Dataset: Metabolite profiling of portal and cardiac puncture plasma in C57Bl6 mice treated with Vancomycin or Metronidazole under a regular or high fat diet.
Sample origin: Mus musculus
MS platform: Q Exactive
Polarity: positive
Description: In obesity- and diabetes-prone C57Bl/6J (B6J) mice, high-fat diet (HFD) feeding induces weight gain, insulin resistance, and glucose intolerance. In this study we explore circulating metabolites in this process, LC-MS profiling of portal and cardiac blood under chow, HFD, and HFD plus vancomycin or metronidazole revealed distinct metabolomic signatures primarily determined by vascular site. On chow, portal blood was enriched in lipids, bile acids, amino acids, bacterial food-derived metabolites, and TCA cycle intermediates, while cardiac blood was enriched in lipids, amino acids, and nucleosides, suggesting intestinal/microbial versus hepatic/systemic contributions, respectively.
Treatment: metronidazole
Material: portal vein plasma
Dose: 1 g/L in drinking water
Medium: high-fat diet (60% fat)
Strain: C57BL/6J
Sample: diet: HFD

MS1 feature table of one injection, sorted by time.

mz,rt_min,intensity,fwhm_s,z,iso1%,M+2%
132.002,7.44,1.7e6,7,-,-,-
92.980,7.44,5.8e5,7,-,-,-
296.941,7.44,4.1e5,6,-,-,-
203.222,7.44,2.3e5,3,-,-,-
157.083,7.44,2.3e5,1,-,-,-
158.960,7.45,1.0e6,3,-,-,-
135.002,7.45,4.1e5,2,-,-,-
101.003,7.45,3.4e5,6,-,-,-
294.930,7.45,2.3e5,3,-,-,-
146.092,7.46,2.1e5,2,-,-,-
343.067,7.47,4.5e5,2,-,-,-
411.054,7.47,2.4e5,2,-,-,-
608.460,7.47,2.1e5,3,-,-,-
216.921,7.47,1.9e5,4,-,-,-
321.085,7.47,5.5e5,2,-,-,-
299.104,7.48,1.1e6,2,1,19,-
173.077,7.48,7.1e5,6,-,-,-
164.067,7.48,2.3e5,3,-,-,-
104.106,7.48,1.4e6,3,-,-,-
217.103,7.48,5.5e5,11,1,11,-
628.426,7.48,1.7e5,2,1,52,-
118.065,7.48,1.6e5,6,-,-,-
145.108,7.49,1.2e6,3,1,7,-
261.129,7.49,2.9e5,5,-,-,-
118.122,7.49,2.8e5,3,-,-,-
780.544,7.49,1.9e5,3,1,44,-
72.080,7.50,8.0e5,1,-,-,-
143.153,7.50,3.6e5,2,-,-,-
103.086,7.50,2.8e5,3,-,-,-
242.924,7.50,2.3e5,6,-,-,-
104.106,7.51,2.2e6,2,-,-,-
165.113,7.51,1.5e5,3,-,-,-
379.246,7.51,2.5e5,4,2,45,-
126.054,7.51,1.5e5,15,-,-,-
80.130,7.52,8.1e5,1,-,-,-
501.984,7.52,6.0e5,3,1,12,-
142.085,7.52,3.4e5,5,-,-,-
569.971,7.52,2.4e5,3,-,-,-
423.734,7.52,2.2e5,4,-,-,-
421.256,7.52,1.0e6,5,2,44,-
